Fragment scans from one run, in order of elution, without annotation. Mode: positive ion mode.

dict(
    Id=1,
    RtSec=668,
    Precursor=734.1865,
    peakList=[(731.1672, 999), (117.0952, 940), (687.1366, 803), (731.5010, 799), (482.3165, 794), (730.8332, 780), (453.2971, 775), (424.2765, 769), (447.2960, 761), (686.8057, 759), (679.4636, 742), (175.1363, 734), (621.4208, 709), (505.3377, 692)]
)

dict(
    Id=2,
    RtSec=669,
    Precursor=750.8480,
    peakList=[(750.8495, 999), (446.2898, 71), (679.4606, 65), (447.2950, 63), (475.3079, 62), (504.3304, 57), (505.3357, 57), (467.3118, 57), (438.2903, 56), (389.2535, 55), (417.2666, 53), (117.0948, 50), (562.3737, 49), (737.5046, 49)]
)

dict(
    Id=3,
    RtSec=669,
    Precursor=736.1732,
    peakList=[(736.1729, 999), (482.3152, 68), (453.2957, 66), (447.2948, 58), (511.3380, 57), (395.2544, 57), (117.0952, 56), (409.2691, 54), (424.2762, 53), (505.3361, 52), (679.4624, 52), (467.3115, 52), (438.2914, 51), (540.3600, 50)]
)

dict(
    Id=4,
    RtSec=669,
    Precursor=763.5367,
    peakList=[(117.0956, 999), (175.1375, 981), (439.2824, 738), (679.4617, 691), (737.5032, 650), (505.3354, 647), (157.1254, 619), (496.3306, 611), (621.4189, 608), (739.4844, 575), (389.2537, 570), (467.3099, 554), (468.3022, 554), (99.0847, 538)]
)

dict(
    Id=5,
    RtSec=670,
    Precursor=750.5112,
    peakList=[(750.5115, 999), (117.0945, 61), (446.2872, 51), (447.2926, 47), (438.2903, 47), (737.5036, 45), (504.3290, 44), (475.3075, 44), (505.3339, 44), (417.2674, 44), (621.4171, 42), (679.4612, 41), (563.3763, 40), (467.3092, 39)]
)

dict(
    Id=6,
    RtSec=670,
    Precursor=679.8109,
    peakList=[(447.2934, 999), (505.3356, 905), (563.3771, 894), (621.4178, 779), (389.2519, 757), (117.0947, 725), (438.2904, 695), (467.3105, 684), (409.2690, 675), (175.1362, 592), (496.3317, 497), (380.2480, 472), (525.3527, 432), (157.1253, 331)]
)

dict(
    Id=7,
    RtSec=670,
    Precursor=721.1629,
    peakList=[(721.1618, 999), (701.8124, 124), (701.4788, 118), (702.1493, 92), (117.0946, 79), (447.2939, 65), (409.2688, 60), (389.2533, 59), (438.2901, 57), (433.2780, 55), (505.3360, 54), (460.3031, 52), (467.3098, 52), (679.4581, 51)]
)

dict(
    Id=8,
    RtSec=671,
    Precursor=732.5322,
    peakList=[(453.2950, 999), (117.0945, 962), (438.2911, 894), (424.2748, 881), (447.2928, 862), (175.1361, 818), (482.3146, 815), (409.2697, 779), (679.4586, 753), (395.2534, 745), (467.3095, 739), (511.3366, 718), (563.3761, 701), (419.2624, 700)]
)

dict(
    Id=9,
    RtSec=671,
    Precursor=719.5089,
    peakList=[(716.4871, 999), (716.1558, 718), (716.8237, 611), (717.1559, 336), (701.8139, 284), (701.4794, 245), (117.0947, 208), (447.2939, 190), (717.4888, 169), (563.3753, 166), (175.1360, 162), (489.3225, 160), (431.2804, 159), (467.3075, 155)]
)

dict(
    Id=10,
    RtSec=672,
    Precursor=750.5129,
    peakList=[(750.5134, 999), (447.2947, 59), (475.3075, 52), (504.3278, 47), (737.5034, 47), (117.0954, 46), (679.4599, 45), (446.2883, 43), (505.3361, 42), (563.3776, 41), (438.2905, 40), (621.4204, 40), (533.3507, 39), (409.2686, 39)]
)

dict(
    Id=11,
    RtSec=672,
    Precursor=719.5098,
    peakList=[(716.4902, 999), (716.8243, 640), (716.1565, 579), (717.1602, 363), (701.8125, 303), (117.0948, 260), (679.4608, 254), (447.2945, 249), (460.3031, 241), (701.4783, 218), (433.2792, 209), (175.1367, 208), (563.3802, 201), (489.3225, 198)]
)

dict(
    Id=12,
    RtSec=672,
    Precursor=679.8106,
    peakList=[(447.2946, 999), (505.3365, 820), (563.3769, 758), (117.0951, 727), (621.4185, 720), (467.3103, 673), (389.2531, 669), (438.2908, 612), (175.1371, 574), (409.2688, 571), (380.2487, 471), (496.3314, 463), (525.3529, 391), (233.1773, 333)]
)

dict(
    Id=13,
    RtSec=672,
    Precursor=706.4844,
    peakList=[(706.4863, 999), (687.1391, 469), (686.8047, 448), (687.4723, 259), (687.8065, 117), (702.8156, 109), (438.2904, 98), (447.2939, 98), (621.4220, 94), (467.3110, 92), (679.4608, 90), (389.2545, 90), (409.2704, 87), (505.3357, 86)]
)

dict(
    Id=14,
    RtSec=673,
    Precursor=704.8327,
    peakList=[(701.8147, 999), (701.4797, 624), (702.1492, 619), (702.4827, 300), (686.8029, 158), (687.1398, 145), (702.8188, 127), (687.4725, 72), (447.2933, 50), (679.4597, 46), (467.3102, 44), (505.3354, 43), (703.1545, 43), (438.2895, 43)]
)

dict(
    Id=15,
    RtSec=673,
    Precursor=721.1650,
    peakList=[(721.1665, 999), (460.3056, 64), (431.2846, 56), (117.0955, 55), (447.2984, 54), (438.2910, 50), (409.2718, 50), (433.2817, 49), (563.3799, 47), (505.3387, 45), (467.3140, 44), (489.3237, 44), (402.2642, 44), (621.4250, 44)]
)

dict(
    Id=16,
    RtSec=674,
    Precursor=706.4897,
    peakList=[(706.4909, 999), (687.1409, 323), (686.8080, 304), (687.4777, 164), (438.2922, 107), (447.2975, 104), (467.3127, 100), (679.4641, 100), (389.2550, 91), (409.2715, 87), (687.8127, 86), (496.3354, 83), (563.3791, 77), (117.0957, 75)]
)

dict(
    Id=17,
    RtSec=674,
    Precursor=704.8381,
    peakList=[(701.8185, 999), (701.4833, 637), (702.1530, 622), (702.4877, 327), (686.8079, 187), (687.1422, 167), (702.8201, 119), (505.3392, 93), (687.4792, 84), (447.2971, 76), (563.3806, 70), (438.2946, 68), (409.2705, 66), (621.4237, 64)]
)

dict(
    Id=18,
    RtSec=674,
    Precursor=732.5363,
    peakList=[(117.0959, 999), (482.3184, 953), (679.4655, 904), (706.4905, 889), (409.2729, 817), (453.3000, 797), (424.2766, 796), (505.3383, 768), (447.2975, 749), (438.2934, 724), (467.3152, 722), (709.4736, 706), (175.1376, 696), (511.3409, 693)]
)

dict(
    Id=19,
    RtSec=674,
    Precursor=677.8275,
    peakList=[(674.7039, 999), (674.9564, 787), (674.4563, 548), (675.2068, 509), (447.2976, 337), (438.2932, 299), (409.2717, 287), (117.0955, 283), (675.4568, 281), (505.3393, 262), (496.3351, 260), (467.3149, 240), (389.2559, 234), (175.1379, 214)]
)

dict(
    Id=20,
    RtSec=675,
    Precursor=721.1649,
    peakList=[(721.1650, 999), (447.2960, 53), (438.2917, 53), (431.2858, 49), (117.0954, 49), (460.3044, 48), (679.4637, 46), (409.2710, 44), (467.3143, 44), (489.3248, 43), (433.2808, 41), (505.3380, 41), (621.4214, 40), (563.3793, 38)]
)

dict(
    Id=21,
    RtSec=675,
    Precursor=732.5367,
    peakList=[(706.4886, 999), (482.3184, 962), (117.0959, 828), (453.2978, 818), (511.3389, 808), (706.8244, 800), (467.3144, 738), (424.2747, 731), (447.2958, 698), (438.2926, 697), (706.1562, 693), (395.2544, 685), (175.1369, 674), (409.2719, 638)]
)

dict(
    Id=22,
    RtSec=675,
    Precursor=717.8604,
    peakList=[(117.0951, 999), (460.3039, 977), (438.2912, 921), (447.2956, 914), (679.4627, 856), (489.3250, 854), (431.2843, 820), (716.1580, 810), (467.3135, 799), (409.2731, 771), (518.3460, 768), (402.2637, 746), (665.4503, 739), (175.1376, 713)]
)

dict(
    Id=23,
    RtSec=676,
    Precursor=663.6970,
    peakList=[(663.6964, 999), (117.0948, 80), (563.3723, 72), (660.1935, 67), (133.0922, 65), (446.2899, 64), (447.2922, 61), (175.1337, 60), (497.3277, 58), (468.3031, 55), (511.3404, 51), (660.4371, 51), (548.3670, 50), (453.2914, 49)]
)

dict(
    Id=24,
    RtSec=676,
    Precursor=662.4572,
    peakList=[(660.1955, 999), (660.4409, 801), (659.9422, 746), (659.4518, 722), (133.0915, 633), (117.0959, 591), (563.3820, 531), (175.1375, 491), (447.2939, 485), (468.3085, 484), (453.2983, 481), (389.2509, 468), (659.6965, 451), (660.6945, 437)]
)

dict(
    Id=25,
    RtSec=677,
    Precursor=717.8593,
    peakList=[(117.0953, 999), (460.3047, 954), (402.2623, 930), (431.2843, 843), (489.3239, 842), (438.2911, 839), (433.2794, 793), (409.2699, 791), (447.2961, 762), (679.4635, 736), (665.4478, 734), (505.3372, 685), (563.3771, 659), (467.3129, 653)]
)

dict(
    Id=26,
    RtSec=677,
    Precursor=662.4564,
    peakList=[(659.9428, 999), (660.1966, 786), (659.4485, 660), (175.1369, 632), (117.0947, 585), (659.1950, 579), (660.4470, 553), (99.0841, 398), (659.6920, 392), (115.0796, 389), (389.2456, 388), (447.2887, 386), (89.0642, 359), (482.3196, 336)]
)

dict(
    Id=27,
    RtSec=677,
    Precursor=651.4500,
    peakList=[(649.1829, 999), (649.4372, 987), (648.9340, 795), (649.6865, 374), (648.4363, 272), (511.3391, 243), (175.1366, 237), (424.2750, 225), (533.3509, 224), (555.3596, 196), (540.3600, 193), (490.8097, 190), (157.1256, 187), (637.4195, 187)]
)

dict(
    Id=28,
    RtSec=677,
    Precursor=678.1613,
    peakList=[(674.9519, 999), (674.7004, 870), (675.2042, 651), (447.2932, 424), (467.3132, 347), (675.4543, 346), (389.2545, 291), (409.2709, 274), (505.3369, 273), (438.2910, 265), (117.0953, 261), (175.1365, 246), (496.3350, 205), (563.3772, 205)]
)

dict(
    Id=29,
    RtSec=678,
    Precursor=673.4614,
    peakList=[(670.4566, 999), (670.2094, 770), (670.7068, 500), (669.9603, 448), (117.0952, 404), (175.1363, 348), (670.9577, 314), (447.2948, 288), (389.2532, 269), (99.0840, 228), (563.3773, 225), (233.1786, 218), (652.9401, 211), (621.4186, 206)]
)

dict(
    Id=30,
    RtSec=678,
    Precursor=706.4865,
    peakList=[(706.4865, 999), (447.2948, 90), (467.3119, 89), (409.2692, 85), (438.2912, 84), (679.4617, 82), (505.3355, 76), (563.3777, 73), (496.3324, 72), (621.4192, 72), (686.8058, 69), (389.2543, 69), (687.1400, 63), (380.2498, 61)]
)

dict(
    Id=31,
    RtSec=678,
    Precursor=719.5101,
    peakList=[(447.2946, 999), (117.0947, 979), (505.3348, 937), (460.3040, 877), (438.2913, 851), (467.3098, 843), (489.3245, 804), (679.4595, 801), (621.4194, 799), (433.2792, 773), (431.2821, 744), (409.2697, 727), (496.3301, 704), (175.1366, 704)]
)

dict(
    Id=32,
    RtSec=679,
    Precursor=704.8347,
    peakList=[(701.8142, 999), (702.1497, 615), (701.4811, 565), (679.4615, 530), (447.2946, 497), (621.4204, 458), (409.2702, 428), (505.3357, 411), (438.2901, 410), (563.3767, 390), (389.2533, 385), (467.3111, 378), (496.3336, 356), (117.0950, 344)]
)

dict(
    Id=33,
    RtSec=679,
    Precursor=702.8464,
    peakList=[(447.2943, 999), (467.3116, 918), (438.2904, 878), (679.4608, 852), (409.2696, 770), (505.3359, 759), (389.2525, 733), (496.3315, 716), (621.4185, 698), (380.2479, 639), (563.3785, 637), (525.3530, 574), (117.0946, 554), (175.1369, 529)]
)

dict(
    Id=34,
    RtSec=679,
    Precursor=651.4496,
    peakList=[(649.1817, 999), (649.4323, 773), (648.4360, 639), (648.9344, 535), (417.2639, 500), (512.3356, 419), (505.3279, 418), (439.2796, 410), (424.2808, 349), (432.2748, 346), (446.2902, 346), (555.3669, 334), (637.4077, 333), (117.0968, 331)]
)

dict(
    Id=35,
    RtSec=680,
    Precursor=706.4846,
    peakList=[(706.4847, 999), (679.4597, 81), (438.2894, 79), (467.3100, 78), (447.2930, 77), (409.2685, 74), (496.3303, 71), (621.4178, 70), (505.3350, 65), (389.2520, 60), (563.3768, 58), (380.2469, 55), (117.0946, 53), (525.3517, 47)]
)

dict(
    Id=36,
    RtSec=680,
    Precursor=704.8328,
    peakList=[(447.2936, 999), (701.8132, 997), (438.2891, 932), (679.4593, 924), (467.3111, 888), (621.4177, 866), (505.3348, 837), (409.2683, 823), (563.3763, 757), (496.3296, 714), (389.2515, 689), (702.1466, 662), (701.4763, 650), (117.0945, 583)]
)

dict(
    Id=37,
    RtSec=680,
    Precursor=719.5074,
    peakList=[(117.0948, 999), (447.2947, 816), (460.3034, 755), (431.2795, 740), (505.3345, 713), (438.2888, 692), (409.2664, 686), (489.3230, 686), (665.4427, 684), (467.3104, 684), (679.4575, 678), (433.2786, 659), (621.4177, 649), (175.1367, 640)]
)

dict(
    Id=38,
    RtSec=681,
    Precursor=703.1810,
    peakList=[(447.2932, 999), (467.3107, 904), (438.2891, 898), (679.4594, 885), (701.4785, 859), (409.2694, 819), (496.3303, 813), (505.3346, 810), (621.4176, 801), (563.3772, 729), (389.2524, 687), (525.3502, 555), (380.2479, 554), (117.0947, 510)]
)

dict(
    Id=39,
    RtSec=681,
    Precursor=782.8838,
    peakList=[(117.0949, 999), (175.1355, 906), (621.4164, 580), (779.5216, 578), (505.3365, 552), (438.2878, 544), (737.5008, 543), (99.0844, 534), (526.3447, 529), (497.3209, 528), (157.1255, 525), (563.3776, 500), (679.4595, 496), (409.2654, 494)]
)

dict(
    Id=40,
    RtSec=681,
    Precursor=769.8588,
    peakList=[(769.8587, 999), (117.0942, 55), (446.2858, 52), (447.2926, 49), (721.1577, 47), (438.2876, 42), (504.3299, 41), (409.2686, 40), (417.2672, 40), (737.5000, 39), (505.3354, 37), (475.3083, 37), (496.3321, 36), (562.3710, 36)]
)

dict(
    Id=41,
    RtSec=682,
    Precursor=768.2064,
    peakList=[(765.1885, 999), (765.5169, 697), (764.8525, 693), (117.0941, 640), (175.1354, 469), (721.1587, 452), (447.2914, 449), (438.2886, 434), (475.3071, 426), (563.3765, 413), (504.3260, 402), (389.2515, 399), (505.3360, 396), (765.8588, 394)]
)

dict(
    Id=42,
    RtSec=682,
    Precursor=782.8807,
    peakList=[(117.0942, 999), (467.3073, 732), (175.1361, 671), (439.2791, 671), (679.4600, 632), (779.5186, 624), (555.3627, 600), (497.3227, 594), (505.3379, 570), (526.3436, 559), (447.2949, 559), (621.4152, 546), (468.2975, 542), (157.1248, 537)]
)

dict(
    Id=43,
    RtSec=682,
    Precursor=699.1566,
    peakList=[(447.2932, 999), (505.3339, 914), (117.0943, 771), (389.2510, 753), (563.3757, 733), (438.2906, 716), (621.4159, 677), (175.1361, 674), (679.4587, 662), (409.2688, 648), (467.3121, 615), (496.3299, 517), (525.3513, 435), (380.2480, 399)]
)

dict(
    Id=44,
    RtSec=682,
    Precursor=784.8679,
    peakList=[(784.8688, 999), (117.0948, 81), (526.3451, 72), (438.2878, 66), (468.3004, 65), (410.2578, 59), (497.3231, 58), (99.0847, 55), (439.2800, 53), (737.5034, 51), (555.3622, 47), (496.3274, 46), (467.3081, 46), (447.2931, 43)]
)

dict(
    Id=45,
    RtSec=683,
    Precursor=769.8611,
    peakList=[(769.8606, 999), (446.2879, 48), (475.3094, 48), (417.2657, 46), (467.3128, 46), (117.0949, 44), (447.2935, 43), (504.3300, 42), (737.5030, 40), (175.1358, 40), (409.2686, 39), (388.2456, 39), (721.1611, 38), (679.4616, 36)]
)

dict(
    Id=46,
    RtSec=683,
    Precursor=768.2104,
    peakList=[(117.0948, 999), (765.1870, 841), (765.5236, 790), (175.1371, 752), (764.8516, 663), (438.2893, 643), (504.3284, 625), (446.2892, 620), (505.3348, 585), (737.5006, 578), (721.1638, 566), (405.2472, 565), (447.2964, 539), (679.4617, 529)]
)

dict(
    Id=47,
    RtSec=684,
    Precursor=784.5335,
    peakList=[(784.5362, 999), (468.3028, 53), (497.3222, 51), (117.0955, 50), (438.2861, 44), (175.1372, 44), (737.5032, 44), (447.2948, 43), (621.4196, 39), (410.2599, 37), (467.3110, 36), (555.3634, 36), (505.3375, 35), (526.3472, 34)]
)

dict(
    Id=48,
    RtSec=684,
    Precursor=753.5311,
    peakList=[(750.5132, 999), (750.1796, 651), (750.8445, 626), (706.4854, 353), (751.1846, 344), (706.1552, 315), (453.2956, 190), (117.0950, 188), (706.8180, 181), (496.3339, 175), (735.8398, 175), (409.2710, 172), (735.5033, 170), (751.5161, 170)]
)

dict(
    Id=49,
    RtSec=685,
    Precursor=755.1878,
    peakList=[(755.1871, 999), (706.4870, 75), (706.1547, 58), (453.2960, 58), (117.0948, 53), (511.3371, 53), (409.2705, 51), (424.2746, 50), (706.8262, 49), (438.2912, 49), (737.5063, 48), (482.3164, 48), (735.5024, 45), (447.2945, 44)]
)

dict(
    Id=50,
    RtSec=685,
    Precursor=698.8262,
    peakList=[(447.2958, 999), (505.3376, 834), (679.4642, 798), (117.0953, 785), (389.2546, 767), (467.3135, 728), (621.4214, 712), (563.3804, 702), (438.2919, 699), (409.2704, 596), (175.1368, 596), (496.3331, 508), (380.2496, 409), (233.1786, 392)]
)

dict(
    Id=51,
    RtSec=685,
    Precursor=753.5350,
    peakList=[(750.5157, 999), (706.4889, 732), (750.8517, 690), (750.1806, 645), (706.1533, 595), (706.8232, 510), (117.0953, 490), (175.1376, 408), (482.3165, 383), (438.2932, 359), (453.2974, 352), (424.2740, 351), (511.3413, 338), (409.2708, 335)]
)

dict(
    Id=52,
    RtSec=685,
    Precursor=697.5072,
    peakList=[(447.2953, 999), (409.2708, 886), (467.3113, 883), (117.0955, 872), (438.2933, 849), (505.3387, 818), (389.2555, 789), (496.3322, 761), (175.1363, 714), (563.3784, 692), (380.2504, 660), (621.4203, 651), (525.3553, 566), (679.4609, 544)]
)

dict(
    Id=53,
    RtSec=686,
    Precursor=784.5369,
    peakList=[(784.5380, 999), (117.0954, 45), (526.3458, 43), (497.3242, 42), (175.1377, 41), (439.2835, 40), (468.3046, 39), (496.3332, 38), (447.2979, 36), (467.3116, 36), (737.5082, 33), (555.3679, 32), (233.1790, 32), (681.4460, 31)]
)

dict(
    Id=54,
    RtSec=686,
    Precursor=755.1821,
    peakList=[(755.1821, 999), (706.4846, 61), (453.2942, 54), (424.2730, 53), (511.3378, 48), (409.2682, 47), (482.3138, 46), (706.8174, 46), (706.1501, 44), (467.3101, 44), (117.0943, 43), (679.4580, 42), (505.3333, 42), (395.2501, 41)]
)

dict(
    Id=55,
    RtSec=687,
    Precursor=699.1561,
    peakList=[(447.2921, 999), (505.3333, 802), (117.0944, 768), (679.4588, 745), (621.4175, 721), (438.2895, 713), (563.3745, 693), (467.3095, 672), (409.2673, 628), (389.2513, 626), (175.1357, 573), (496.3292, 509), (380.2465, 499), (525.3499, 439)]
)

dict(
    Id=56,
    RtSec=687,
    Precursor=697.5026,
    peakList=[(467.3091, 999), (447.2923, 996), (117.0947, 991), (409.2684, 904), (505.3341, 883), (438.2893, 830), (175.1360, 745), (679.4568, 727), (389.2500, 715), (496.3338, 639), (621.4176, 639), (380.2480, 635), (563.3735, 581), (525.3505, 554)]
)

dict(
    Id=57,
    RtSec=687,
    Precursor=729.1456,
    peakList=[(706.4833, 999), (706.1501, 879), (725.8306, 865), (726.1640, 658), (725.4956, 607), (706.8180, 598), (726.4987, 323), (707.1520, 316), (707.4872, 130), (726.8318, 104), (727.1703, 50), (727.4755, 41), (707.8221, 41), (175.1342, 32)]
)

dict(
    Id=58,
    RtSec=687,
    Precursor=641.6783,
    peakList=[(641.6777, 999), (467.3105, 63), (525.3524, 56), (621.4070, 56), (117.0946, 55), (389.2393, 44), (489.3200, 43), (438.2863, 42), (505.3224, 41), (157.1271, 39), (133.0873, 39), (639.4156, 38), (563.3647, 34), (496.3314, 33)]
)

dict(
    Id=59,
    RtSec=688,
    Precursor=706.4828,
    peakList=[(706.4833, 999), (447.2919, 66), (679.4584, 65), (467.3085, 64), (438.2882, 61), (409.2675, 57), (621.4168, 55), (496.3297, 54), (505.3341, 51), (389.2507, 50), (563.3753, 47), (525.3505, 44), (380.2473, 44), (117.0945, 37)]
)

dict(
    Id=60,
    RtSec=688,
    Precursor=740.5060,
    peakList=[(740.5064, 999), (721.1588, 168), (720.8253, 147), (721.4946, 127), (467.3082, 78), (438.2899, 68), (447.2927, 67), (117.0941, 66), (737.4976, 64), (460.3014, 58), (431.2806, 58), (489.3221, 53), (679.4553, 51), (175.1364, 48)]
)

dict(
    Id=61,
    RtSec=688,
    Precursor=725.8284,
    peakList=[(725.8303, 999), (706.4839, 843), (706.1483, 764), (706.8160, 492), (707.1516, 220), (722.1618, 215), (722.4908, 155), (467.3094, 107), (447.2931, 95), (679.4592, 86), (496.3291, 85), (409.2680, 81), (438.2870, 78), (389.2524, 75)]
)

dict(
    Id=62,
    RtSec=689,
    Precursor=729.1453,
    peakList=[(725.8301, 999), (706.4833, 702), (726.1639, 701), (725.4951, 628), (706.1475, 599), (706.8178, 451), (726.5000, 370), (707.1518, 219), (726.8326, 139), (707.4881, 79), (727.1683, 45), (707.8207, 36)]
)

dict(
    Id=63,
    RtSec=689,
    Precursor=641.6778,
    peakList=[(641.6773, 999), (496.3282, 58), (409.2671, 58), (438.2872, 55), (467.3101, 45), (547.3585, 41), (639.3985, 41), (389.2429, 40), (525.3467, 39), (518.3394, 38), (505.3250, 37), (447.2847, 37), (117.0951, 36), (467.8122, 34)]
)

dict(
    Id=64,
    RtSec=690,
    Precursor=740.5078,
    peakList=[(740.5092, 999), (721.1599, 91), (720.8259, 79), (460.3043, 70), (431.2813, 63), (737.4999, 57), (721.4927, 57), (447.2960, 55), (438.2914, 54), (489.3193, 50), (409.2680, 50), (496.3307, 49), (723.4858, 47), (380.2480, 44)]
)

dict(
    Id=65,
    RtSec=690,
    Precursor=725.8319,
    peakList=[(725.8325, 999), (706.4849, 538), (706.1512, 486), (706.8183, 323), (707.1520, 132), (722.1663, 103), (467.3102, 94), (438.2894, 93), (722.4910, 88), (409.2682, 86), (679.4587, 82), (496.3315, 77), (621.4182, 75), (447.2934, 72)]
)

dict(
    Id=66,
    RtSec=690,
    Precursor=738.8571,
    peakList=[(735.8353, 999), (736.1686, 657), (735.4980, 655), (736.5013, 435), (117.0950, 369), (467.3127, 332), (438.2877, 316), (720.8255, 304), (721.1627, 292), (679.4600, 285), (505.3346, 283), (621.4183, 273), (447.2950, 262), (489.3217, 257)]
)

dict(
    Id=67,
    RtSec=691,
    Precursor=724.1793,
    peakList=[(721.1617, 999), (720.8270, 695), (721.4957, 678), (721.8304, 353), (706.1514, 179), (706.4860, 179), (722.1650, 125), (706.8196, 97), (467.3107, 58), (409.2695, 54), (722.4926, 50), (447.2931, 48), (496.3314, 44), (438.2893, 42)]
)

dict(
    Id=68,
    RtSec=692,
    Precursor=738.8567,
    peakList=[(735.8387, 999), (736.1705, 724), (735.5038, 638), (438.2895, 577), (117.0950, 563), (489.3224, 544), (431.2825, 490), (447.2944, 490), (460.3044, 458), (505.3351, 450), (467.3095, 449), (679.4620, 436), (736.5018, 421), (723.4867, 420)]
)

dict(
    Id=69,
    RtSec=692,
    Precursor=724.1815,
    peakList=[(721.1627, 999), (721.4969, 691), (720.8269, 671), (721.8305, 331), (706.4880, 203), (706.1511, 191), (722.1641, 141), (706.8187, 103), (438.2889, 89), (467.3112, 80), (679.4604, 75), (447.2951, 74), (389.2526, 67), (621.4214, 65)]
)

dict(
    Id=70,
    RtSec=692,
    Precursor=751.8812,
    peakList=[(725.8329, 999), (453.2972, 807), (726.1686, 780), (482.3167, 769), (424.2747, 765), (447.2937, 687), (117.0949, 655), (438.2907, 633), (511.3358, 619), (467.3120, 609), (725.4983, 603), (679.4615, 566), (409.2680, 555), (737.5029, 552)]
)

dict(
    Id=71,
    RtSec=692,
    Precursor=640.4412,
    peakList=[(496.3322, 999), (505.3239, 988), (467.8120, 977), (447.2898, 903), (467.3085, 878), (431.2850, 850), (133.0894, 807), (599.3972, 754), (563.3670, 698), (380.7479, 690), (409.2699, 683), (438.2856, 673), (525.3514, 673), (117.0927, 648)]
)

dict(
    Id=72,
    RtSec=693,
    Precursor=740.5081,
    peakList=[(740.5087, 999), (460.3024, 54), (467.3112, 52), (737.4988, 49), (489.3225, 48), (438.2884, 43), (496.3310, 41), (117.0947, 40), (409.2681, 39), (402.2612, 39), (518.3428, 39), (447.2936, 38), (431.2814, 38), (389.2526, 38)]
)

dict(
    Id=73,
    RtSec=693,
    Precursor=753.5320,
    peakList=[(117.0942, 999), (482.3148, 818), (453.2972, 744), (438.2899, 733), (447.2940, 704), (737.5007, 652), (511.3347, 648), (679.4581, 647), (175.1365, 631), (496.3320, 627), (409.2687, 626), (651.4302, 622), (467.3117, 616), (505.3354, 607)]
)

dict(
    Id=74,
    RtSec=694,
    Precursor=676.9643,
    peakList=[(674.7018, 999), (675.2070, 989), (674.9490, 964), (674.4505, 866), (175.1363, 753), (117.0948, 689), (511.3363, 628), (675.4465, 603), (453.2892, 599), (497.3210, 587), (467.3102, 544), (133.0897, 513), (157.1270, 496), (461.2876, 492)]
)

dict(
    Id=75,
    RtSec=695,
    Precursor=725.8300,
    peakList=[(725.8314, 999), (706.4833, 113), (706.1506, 111), (496.3301, 80), (438.2899, 77), (409.2681, 76), (447.2930, 75), (679.4597, 74), (467.3101, 73), (706.8168, 70), (621.4166, 62), (505.3334, 61), (389.2508, 61), (525.3501, 59)]
)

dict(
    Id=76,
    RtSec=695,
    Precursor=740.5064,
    peakList=[(740.5067, 999), (467.3103, 49), (438.2877, 48), (460.3003, 47), (489.3219, 46), (409.2674, 46), (117.0944, 45), (431.2798, 44), (737.4985, 44), (496.3277, 41), (402.2595, 38), (505.3329, 38), (723.4838, 38), (447.2917, 36)]
)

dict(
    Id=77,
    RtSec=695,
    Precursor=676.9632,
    peakList=[(674.6976, 999), (674.4457, 899), (175.1352, 665), (656.4390, 627), (467.3097, 614), (447.2897, 505), (675.1993, 492), (99.0843, 481), (117.0946, 473), (157.1246, 462), (675.4443, 457), (133.0885, 455), (621.4008, 441), (525.3470, 440)]
)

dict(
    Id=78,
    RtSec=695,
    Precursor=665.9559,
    peakList=[(663.6917, 999), (663.9458, 920), (663.4374, 690), (533.3467, 473), (226.9546, 466), (117.0946, 412), (417.2694, 404), (409.2655, 373), (664.1920, 329), (621.4147, 325), (664.4470, 316), (403.2494, 312), (432.2704, 293), (475.3073, 289)]
)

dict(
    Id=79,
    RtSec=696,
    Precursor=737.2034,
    peakList=[(431.2809, 999), (438.2891, 936), (489.3233, 899), (460.3042, 857), (467.3084, 857), (496.3282, 801), (447.2932, 776), (409.2668, 765), (117.0943, 712), (525.3547, 701), (547.3643, 690), (433.2772, 682), (679.4570, 666), (723.4824, 655)]
)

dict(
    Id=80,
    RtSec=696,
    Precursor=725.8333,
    peakList=[(725.8339, 999), (438.2899, 82), (467.3096, 82), (409.2688, 70), (447.2946, 69), (679.4615, 63), (505.3359, 62), (496.3314, 62), (563.3773, 59), (621.4177, 58), (706.4869, 58), (706.1530, 57), (525.3514, 52), (389.2519, 48)]
)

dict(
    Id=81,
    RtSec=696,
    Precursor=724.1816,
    peakList=[(721.1607, 999), (720.8281, 744), (721.4956, 670), (467.3116, 648), (496.3320, 619), (438.2893, 612), (447.2950, 582), (409.2706, 560), (621.4189, 557), (505.3371, 510), (679.4609, 500), (525.3522, 465), (117.0947, 460), (389.2533, 447)]
)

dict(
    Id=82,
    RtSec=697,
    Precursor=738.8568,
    peakList=[(117.0950, 999), (467.3118, 811), (505.3361, 771), (447.2940, 753), (489.3230, 742), (518.3434, 737), (438.2906, 726), (409.2689, 724), (431.2814, 700), (460.3044, 697), (679.4589, 679), (433.2798, 656), (496.3324, 645), (175.1353, 634)]
)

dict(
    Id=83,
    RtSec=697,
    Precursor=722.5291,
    peakList=[(467.3112, 999), (720.8268, 925), (409.2690, 878), (496.3323, 852), (447.2941, 834), (438.2898, 778), (679.4603, 663), (389.2527, 648), (621.4196, 633), (505.3349, 627), (525.3530, 603), (563.3790, 589), (380.2494, 546), (117.0948, 513)]
)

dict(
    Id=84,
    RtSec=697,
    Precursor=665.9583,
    peakList=[(663.6935, 999), (663.4422, 900), (663.9451, 754), (226.9556, 541), (417.2715, 489), (562.3717, 481), (664.1942, 450), (497.3228, 449), (505.3249, 446), (519.3396, 418), (446.2864, 409), (489.3261, 401), (621.4168, 395), (424.2767, 387)]
)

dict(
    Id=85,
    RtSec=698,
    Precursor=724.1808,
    peakList=[(679.4610, 999), (467.3098, 995), (438.2901, 990), (447.2944, 983), (496.3322, 960), (409.2695, 893), (721.1606, 880), (621.4188, 870), (505.3354, 860), (563.3764, 851), (117.0947, 790), (525.3525, 750), (389.2527, 722), (720.8265, 619)]
)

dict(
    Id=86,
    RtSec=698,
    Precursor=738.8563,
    peakList=[(117.0948, 999), (467.3102, 984), (489.3236, 978), (438.2886, 943), (460.3038, 908), (496.3332, 886), (447.2928, 879), (723.4844, 777), (175.1366, 760), (431.2792, 757), (679.4605, 746), (433.2773, 738), (505.3352, 737), (563.3771, 725)]
)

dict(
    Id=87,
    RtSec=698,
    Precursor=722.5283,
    peakList=[(438.2896, 999), (467.3109, 846), (447.2941, 800), (679.4607, 769), (409.2691, 735), (496.3312, 716), (505.3353, 694), (525.3531, 645), (563.3770, 615), (389.2539, 608), (621.4199, 567), (720.8290, 552), (117.0951, 519), (380.2490, 509)]
)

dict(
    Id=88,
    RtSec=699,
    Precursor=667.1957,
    peakList=[(667.1975, 999), (226.9535, 60), (424.2748, 54), (511.3319, 50), (525.3524, 50), (583.3949, 43), (533.3497, 42), (504.3306, 40), (115.0794, 40), (395.2534, 40), (562.3746, 40), (117.0947, 39), (447.2910, 39), (475.3047, 38)]
)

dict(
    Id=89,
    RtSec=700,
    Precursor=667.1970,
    peakList=[(667.1967, 999), (525.3538, 57), (496.3279, 51), (226.9549, 50), (424.2768, 46), (447.2862, 44), (467.3093, 44), (583.3896, 43), (402.2619, 43), (663.9459, 42), (489.3224, 42), (511.3368, 41), (438.7918, 40), (554.3742, 39)]
)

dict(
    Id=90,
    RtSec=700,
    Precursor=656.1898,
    peakList=[(656.1910, 999), (652.9384, 50), (417.2674, 47), (395.2523, 47), (482.3122, 45), (468.3041, 43), (652.6821, 42), (489.3268, 40), (591.3960, 39), (438.2861, 39), (598.3958, 38), (653.1877, 37), (467.3092, 37), (511.3414, 35)]
)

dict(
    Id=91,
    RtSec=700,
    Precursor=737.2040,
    peakList=[(438.2900, 999), (467.3111, 973), (431.2803, 886), (460.3035, 884), (117.0949, 862), (489.3207, 799), (409.2683, 770), (402.2615, 764), (679.4620, 696), (433.2791, 686), (505.3357, 673), (447.2947, 654), (496.3309, 653), (723.4891, 649)]
)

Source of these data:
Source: Mus musculus
Mass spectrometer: impact
Infection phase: post
Material: feces
Health: Chagas disease (infected)
Latitude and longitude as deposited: 32.84 N, 117.26 W
Extract: 50% methanol
Time: day 17 post-infection
Treatment: Trypanosoma cruzi infection (CL+Luc)
Method: LC-MS C18 positive ESI, maXis Impact
Keywords: Chagas, fecal, Trypanosoma cruzi
Accession: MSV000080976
